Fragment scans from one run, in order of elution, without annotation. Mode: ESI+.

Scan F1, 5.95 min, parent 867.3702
139.066:69
140.980:85
185.013:61
187.109:74
200.873:63
203.118:69
226.152:74
242.183:62
244.139:77
245.067:67
342.204:65
362.232:67
386.155:68
404.448:68
437.185:123
438.222:68
453.168:999
453.256:65
453.949:61
454.170:398
455.171:108
456.388:63
474.233:64
516.791:74
531.935:79
544.084:64
575.289:62
585.734:65
592.988:82
601.411:62
602.728:67
639.388:72
644.772:62
669.208:62
669.845:70
703.852:75

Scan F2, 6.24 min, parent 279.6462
86.097:608
97.970:542
104.107:689
105.112:306
110.987:273
112.991:440
117.108:294
118.923:347
125.001:791
131.021:465
134.942:424
135.924:281
136.931:954
154.944:616
160.127:314
161.026:294
162.946:987
169.014:277
172.955:342
175.083:302
180.957:726
181.026:367
184.074:999
190.965:281
191.084:693
194.944:465
198.974:412
202.951:306
222.917:318
229.114:534
230.111:440
232.146:359
247.124:567
249.153:546
259.121:375
260.866:294

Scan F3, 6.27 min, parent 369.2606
88.043:53
125.992:53
126.098:47
128.992:52
131.001:46
133.070:46
188.114:48
191.056:50
192.958:59
198.964:48
199.071:47
210.967:55
223.147:48
228.951:46
228.978:61
243.208:48
247.126:49
247.929:69
260.125:48
265.147:48
303.130:45
303.192:54
307.172:66
317.996:59
323.188:62
327.003:48
335.221:46
367.194:69
367.241:205
369.261:999

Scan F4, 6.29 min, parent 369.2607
84.961:111
111.078:92
118.920:91
120.981:106
126.056:82
136.929:105
149.020:81
164.873:81
188.056:90
191.100:87
210.968:125
229.117:169
247.926:107
249.973:84
252.933:82
259.234:82
265.137:126
267.942:120
274.090:85
280.988:89
285.105:139
289.993:86
293.691:86
308.152:87
321.231:107
329.001:81
331.962:84
337.209:87
367.243:207
369.262:999

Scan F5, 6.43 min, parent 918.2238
297.203:348
298.208:69
644.009:999
645.011:169
646.016:46

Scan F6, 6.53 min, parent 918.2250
297.204:999
298.206:180
299.207:65
644.011:602
645.013:169

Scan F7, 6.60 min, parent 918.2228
297.203:999
298.207:156
644.010:525
645.015:87

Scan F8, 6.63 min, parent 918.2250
95.041:50
115.086:55
140.961:43
193.111:51
215.157:44
233.071:49
240.103:58
255.236:47
293.206:106
295.194:76
295.222:119
296.713:50
297.203:999
298.205:259
299.153:46
299.211:53
354.181:50
487.076:46
530.414:44
615.301:63
631.885:60
635.403:46
643.254:70
644.009:827
644.737:52
645.022:124
645.989:69
671.426:46
674.076:47
685.171:53
715.082:48
739.278:44
740.722:48
775.845:55
781.364:62
789.425:45

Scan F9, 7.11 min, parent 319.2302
97.008:56
105.075:56
107.086:93
123.116:60
133.067:56
133.104:61
147.119:59
153.061:56
157.029:53
163.043:53
169.115:61
185.094:104
185.982:52
187.070:56
192.091:70
192.110:51
201.172:69
201.197:52
213.077:53
219.197:54
223.155:57
237.922:54
239.135:488
257.047:63
257.115:56
257.145:618
258.148:191
261.123:56
265.025:50
270.277:50
271.216:51
275.158:999
276.159:222
293.165:245
317.206:89
319.228:756

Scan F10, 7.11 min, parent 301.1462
84.939:163
97.997:139
105.071:160
107.089:144
131.044:123
133.111:122
135.118:127
136.931:247
154.948:220
155.111:135
165.091:139
165.991:213
172.954:283
179.011:133
187.098:129
195.917:148
210.962:123
212.927:220
216.080:154
221.096:129
235.067:234
239.133:501
239.221:125
240.138:266
241.011:125
241.069:133
257.146:838
257.995:123
258.152:484
271.090:171
274.733:129
275.158:999
276.167:198
293.168:541
297.063:163
301.147:697

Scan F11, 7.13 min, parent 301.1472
84.999:121
95.103:160
109.078:131
113.029:155
118.009:116
123.120:138
131.039:188
136.934:144
147.116:127
149.052:197
153.031:151
160.992:171
172.949:215
179.003:129
181.016:118
203.970:138
207.085:136
211.976:131
215.027:173
217.055:228
223.000:125
227.105:121
235.068:526
239.138:504
241.160:149
245.079:134
253.079:396
257.149:537
258.155:129
261.053:127
271.091:243
275.157:712
276.170:223
278.159:127
297.072:307
301.145:999

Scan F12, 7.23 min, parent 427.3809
267.162:67
303.179:185
324.319:999
325.322:230
326.326:47

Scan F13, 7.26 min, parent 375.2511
79.050:85
88.072:78
93.068:72
109.099:66
112.027:69
114.016:78
117.070:72
122.104:75
126.028:80
129.066:133
130.998:58
133.098:60
135.115:63
149.134:88
150.014:66
159.085:76
163.033:92
163.112:78
194.095:74
195.139:67
199.166:61
201.166:58
208.049:61
215.997:65
223.928:62
233.232:74
267.166:60
304.197:74
311.301:62
312.305:112
333.240:63
342.208:60
343.139:65
368.452:78
373.218:106
375.248:999

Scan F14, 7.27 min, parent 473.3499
109.102:55
112.028:999
119.002:43
121.032:126
131.000:236
149.013:175
167.019:89
211.204:40
217.127:576
223.051:494
224.054:52
267.163:97
268.168:45
285.174:171
303.184:395
304.186:74
322.225:173
322.727:79
359.210:255
360.214:59
377.220:128
378.222:43

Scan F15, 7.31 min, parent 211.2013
66.987:99
82.979:199
88.881:88
93.067:99
95.082:296
98.974:182
100.989:136
102.963:102
107.086:87
110.973:97
112.987:251
116.985:313
119.002:170
119.017:92
120.078:184
123.012:107
128.996:88
129.021:102
130.998:999
131.057:107
132.001:172
132.088:151
133.029:102
135.132:139
137.089:97
138.999:100
149.009:756
150.057:168
154.021:92
163.012:122
167.017:275
169.087:116
170.116:127
172.081:153
174.095:166
189.049:104

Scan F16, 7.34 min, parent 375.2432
81.064:40
93.862:39
105.081:49
109.095:47
114.086:57
119.082:42
121.097:37
123.116:42
133.099:40
141.068:46
147.005:44
147.111:44
165.123:71
175.146:46
177.124:38
185.129:53
187.144:113
194.094:120
197.126:42
201.035:67
219.007:52
225.156:41
239.178:41
257.181:40
267.203:53
285.035:44
285.170:55
285.220:62
303.166:39
304.208:51
307.058:39
317.164:41
327.003:38
335.181:39
335.210:38
375.242:999

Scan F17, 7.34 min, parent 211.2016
52.901:61
52.937:69
82.978:93
83.084:102
92.057:85
95.081:65
97.964:66
98.973:269
100.987:63
102.965:66
106.064:55
107.082:65
109.100:112
112.988:249
116.983:203
118.998:60
120.079:154
124.099:105
126.027:107
130.999:999
132.006:71
133.003:71
137.008:65
145.073:62
149.008:419
150.010:73
150.074:75
151.057:71
154.068:59
155.081:79
165.092:61
167.021:98
170.092:101
184.010:85
193.193:65
205.020:63

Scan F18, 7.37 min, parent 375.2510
76.071:51
102.091:65
103.092:52
115.052:49
119.007:60
135.079:92
145.017:51
145.100:65
147.114:52
152.984:49
153.093:58
157.101:84
163.146:53
173.131:51
196.114:63
197.101:52
201.157:70
209.138:52
223.042:66
224.115:63
235.069:53
245.094:50
250.118:55
250.184:61
262.123:50
281.092:52
283.098:50
297.941:51
306.128:61
309.284:49
311.287:53
312.294:67
348.262:62
361.227:53
373.211:71
375.249:999

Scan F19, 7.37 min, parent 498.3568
85.104:130
93.027:119
93.070:176
95.088:110
107.087:120
112.028:459
112.993:133
121.035:199
131.000:631
133.108:127
135.117:194
149.013:226
167.024:122
170.096:107
183.179:106
196.112:999
196.137:106
205.111:192
217.128:314
223.049:375
261.221:139
267.167:191
285.175:314
287.170:141
303.184:574
317.178:673
318.186:110
322.226:176
322.727:142
335.192:129
339.223:120
347.233:487
347.732:458
359.209:383
360.210:108
377.221:106

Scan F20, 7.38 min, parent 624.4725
217.127:71
322.226:189
322.728:59
323.254:115
325.235:999
326.238:80
540.005:101
622.028:574

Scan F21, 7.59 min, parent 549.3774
112.027:168
121.098:90
127.006:83
131.001:368
135.124:83
139.010:111
147.148:97
149.010:90
152.064:78
166.079:86
175.091:144
204.134:87
221.001:75
221.119:999
222.116:80
223.050:224
230.135:295
230.191:80
231.130:145
293.180:89
309.167:81
311.190:318
311.254:81
321.238:194
329.199:102
343.217:117
345.146:87
351.247:78
352.870:75
367.195:302
368.201:89
385.248:157
385.752:117
405.765:93
441.231:83
532.395:75

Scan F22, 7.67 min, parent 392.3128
100.972:91
105.073:98
119.087:96
120.146:70
123.141:90
131.002:72
147.116:71
148.085:83
149.029:120
161.140:63
165.047:74
175.153:85
189.003:78
195.011:70
196.220:94
207.073:63
217.001:81
217.103:70
218.229:101
223.081:71
229.191:67
230.136:63
259.116:71
271.172:74
274.189:75
299.187:78
321.232:72
321.868:83
322.232:64
324.252:75
343.217:68
351.200:76
359.160:64
376.139:76
377.261:93
392.311:999

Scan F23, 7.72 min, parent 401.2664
105.072:118
107.086:125
117.070:178
119.085:134
129.053:99
129.072:119
131.003:123
131.085:177
135.118:127
143.086:235
145.101:147
147.117:96
150.099:101
157.102:102
159.116:281
169.102:290
173.130:141
183.117:126
185.134:123
187.112:132
195.115:127
197.133:189
199.152:96
201.167:127
203.144:95
209.132:142
213.134:96
215.178:144
223.148:97
227.178:125
265.189:93
293.226:136
299.185:115
311.237:187
399.313:127
401.265:999

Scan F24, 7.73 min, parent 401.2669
78.041:70
91.051:156
105.070:74
106.080:70
108.090:72
117.075:91
119.086:113
121.101:97
131.086:90
145.102:83
147.116:164
155.085:70
157.104:85
159.121:122
161.132:78
167.088:76
171.116:190
173.133:102
181.108:64
183.115:96
185.130:65
187.148:89
189.132:84
197.133:167
199.149:146
213.163:152
237.165:65
269.226:115
293.229:69
299.191:125
311.238:124
317.201:165
334.250:66
343.198:64
344.201:83
401.266:999

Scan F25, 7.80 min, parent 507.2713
121.038:22
126.103:24
127.085:22
133.104:19
139.108:25
146.974:19
157.096:21
159.120:20
160.102:23
179.150:19
184.027:19
187.008:24
197.125:32
209.129:23
222.986:20
291.973:21
309.091:21
317.194:24
319.196:33
336.168:21
337.204:113
337.303:19
338.202:19
339.221:21
341.177:28
355.247:22
359.182:40
359.235:24
360.838:19
363.149:20
387.182:20
406.686:22
422.185:19
476.032:23
501.956:28
507.270:999

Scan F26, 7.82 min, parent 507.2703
91.051:28
95.086:31
105.039:30
112.034:32
131.002:74
133.100:38
147.118:29
181.052:26
197.121:151
206.125:61
215.136:30
220.107:29
225.791:31
243.142:46
256.041:28
273.111:44
281.178:44
288.965:35
312.132:30
317.175:27
319.189:43
325.200:43
335.165:43
337.199:107
355.758:28
359.181:46
361.254:36
368.262:65
368.765:40
370.436:33
395.334:29
395.828:30
469.932:27
504.828:34
505.336:29
507.271:999

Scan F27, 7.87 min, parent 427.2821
123.123:74
127.074:60
128.032:49
128.068:61
129.141:54
130.083:54
130.158:51
137.097:53
175.115:95
180.074:48
203.017:48
214.123:47
220.951:49
227.068:66
238.041:50
239.066:51
241.139:59
248.135:49
256.085:50
274.038:63
277.176:57
281.192:64
284.129:50
293.201:53
311.294:48
317.177:48
320.127:53
325.326:102
337.196:65
341.180:47
356.310:61
383.170:58
410.347:49
412.112:59
425.239:77
427.280:999

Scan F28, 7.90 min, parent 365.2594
81.071:123
84.958:111
97.063:149
97.099:133
116.973:226
126.979:123
128.988:123
129.055:128
131.000:123
137.003:123
170.992:150
171.026:109
174.982:188
179.106:121
181.072:107
195.029:111
215.170:116
227.072:104
244.157:130
257.085:169
271.056:130
272.170:138
277.095:119
279.137:123
281.113:149
285.130:104
285.170:114
295.085:109
304.226:112
317.171:463
327.216:181
335.180:339
336.189:135
363.160:105
363.248:104
365.255:999

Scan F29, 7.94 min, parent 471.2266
48.033:35
119.082:33
129.021:46
137.138:41
139.007:37
142.935:218
151.151:36
160.948:46
161.127:41
161.943:45
170.015:37
191.036:34
195.136:36
198.963:36
219.005:34
226.028:34
239.105:36
239.757:41
241.002:37
261.176:38
271.113:36
279.233:36
287.154:34
305.146:42
307.198:42
317.164:55
324.152:37
325.198:66
336.189:35
337.201:49
348.244:55
361.167:36
391.276:65
403.264:55
422.422:36
471.227:999

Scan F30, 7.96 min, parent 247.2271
98.972:75
105.065:99
111.068:111
116.977:118
124.088:999
125.089:89
126.076:72
132.088:70
133.099:76
137.066:94
145.012:64
145.103:108
148.087:242
149.078:76
153.062:107
157.817:73
163.107:92
165.118:83
166.111:81
173.122:62
188.146:65
189.104:99
190.093:95
201.061:105
204.956:67
206.147:72
209.002:97
213.080:73

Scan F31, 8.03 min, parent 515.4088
84.971:41
93.025:60
112.031:999
112.926:41
114.032:49
121.036:129
131.005:201
132.009:40
142.942:48
149.014:87
223.055:523
223.089:62
231.150:574
232.158:75
256.279:51
295.204:73
313.214:176
331.224:211
332.229:58
350.266:297
350.768:137
351.267:61
351.767:41
352.263:52
387.250:289
388.254:42
512.525:41

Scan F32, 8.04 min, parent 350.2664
81.093:92
89.009:116
94.025:145
95.088:233
99.023:194
100.994:113
106.028:96
109.105:128
112.032:880
112.994:160
119.005:114
121.037:97
131.005:695
132.009:106
133.066:94
138.140:100
149.015:418
161.998:89
167.022:123
185.018:96
187.064:97
193.088:103
199.084:92
223.057:279
224.063:99
229.085:103
230.187:106
273.186:105
295.202:196
309.218:91
313.211:897
313.279:156
314.214:187
315.224:216
327.173:139
331.223:999

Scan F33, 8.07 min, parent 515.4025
79.014:103
100.992:121
112.028:768
112.049:100
112.991:101
113.031:231
114.026:141
121.034:181
122.038:103
131.004:254
133.010:116
137.135:106
149.014:189
149.136:160
166.141:106
212.141:103
222.129:175
223.053:999
224.054:98
227.050:119
231.146:966
233.138:101
249.992:112
295.200:205
313.207:411
331.218:443
332.225:192
339.215:139
350.261:600
350.314:112
350.760:355
351.273:109
387.246:310
388.237:127
395.328:209
408.731:104

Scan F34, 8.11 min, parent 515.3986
109.104:84
112.028:409
112.993:67
113.034:60
121.035:138
131.002:211
149.015:130
150.020:79
167.026:103
191.023:63
212.137:120
223.051:623
223.097:60
224.052:73
231.145:800
232.148:117
239.237:91
240.145:110
295.196:327
313.205:378
313.274:169
314.212:134
314.272:89
331.216:629
332.221:100
333.226:73
349.227:113
350.258:999
350.762:303
351.264:151
359.268:60
387.244:428
388.245:216
389.250:75
405.254:244
461.286:66

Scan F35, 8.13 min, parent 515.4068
112.029:558
112.995:65
131.002:192
137.135:52
149.015:203
167.027:79
194.132:50
205.040:78
212.139:64
223.056:368
224.062:58
231.148:533
232.156:62
240.154:114
295.200:177
296.199:58
313.212:418
313.277:117
314.212:138
314.283:53
315.217:63
331.221:589
332.222:112
332.264:55
333.228:52
350.263:999
350.766:507
351.268:138
352.763:85
369.239:72
387.251:389
388.252:105
389.259:51
405.262:144
405.317:64
406.263:138

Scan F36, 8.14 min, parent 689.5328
95.088:162
137.137:128
166.986:147
171.003:142
231.146:575
239.026:128
239.244:868
240.134:184
240.245:256
241.027:367
313.280:999
314.285:217
350.264:540
353.274:364
354.276:920
355.280:828
355.785:137
356.279:465
359.251:321
359.755:163
360.254:147
360.756:149
363.272:594
363.768:183
385.208:181
387.216:202
389.208:130
403.221:366
404.225:126
405.220:737
406.225:142
461.251:344
462.247:202
463.253:201
479.258:475
480.260:286

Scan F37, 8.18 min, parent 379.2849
107.087:104
112.027:98
118.064:98
123.117:100
129.049:74
131.002:77
135.119:75
155.020:140
157.995:94
159.018:101
172.989:74
178.988:95
183.037:95
199.007:87
203.035:81
206.088:77
206.979:74
207.134:87
212.232:80
214.264:110
223.008:77
223.048:86
230.014:100
241.088:87
249.048:92
257.086:80
258.152:87
312.197:101
318.818:89
324.228:74
331.208:92
332.299:84
366.032:81
370.105:78
377.321:86
379.284:999

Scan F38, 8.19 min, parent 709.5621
351.252:52
353.269:999
354.271:178
379.284:686
380.287:144

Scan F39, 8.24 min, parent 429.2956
75.955:30
81.069:51
95.076:37
107.090:74
109.099:34
114.975:30
115.094:39
124.064:34
129.055:50
133.083:30
151.043:47
157.100:46
169.044:43
170.991:38
189.020:46
196.175:44
215.037:44
217.185:39
221.131:45
224.156:43
243.100:44
285.105:41
301.145:34
301.202:41
310.326:32
315.269:39
316.131:50
324.316:35
327.135:30
328.175:39
346.287:41
380.139:41
384.157:40
427.297:101
427.342:65
429.296:999

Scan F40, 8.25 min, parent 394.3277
95.087:107
106.860:70
112.027:94
123.045:91
143.084:102
145.014:73
149.027:97
151.146:91
152.122:70
156.978:117
165.131:107
167.858:77
180.154:85
184.095:74
184.986:83
185.099:91
186.145:107
191.105:116
206.115:119
229.049:77
230.037:82
240.112:76
255.195:100
279.122:127
279.278:85
302.051:88
305.240:80
318.170:83
325.203:100
327.200:91
339.213:77
349.194:73
351.213:82
357.225:76
383.666:73
394.330:999

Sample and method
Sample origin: Homo sapiens
Mass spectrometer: maXis
Preparation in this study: Breast milk extracted with different solvents; C18 reversed-phase UHPLC, Bruker maXis Impact, positive mode LC-MS/MS.
Sample: method: C18 RP-UHPLC, positive mode, maXis Impact; material: breast milk; dilution factor: 1
Dataset: Breast Milk metabolomics - Solvent Screen
Keywords: Breast Milk
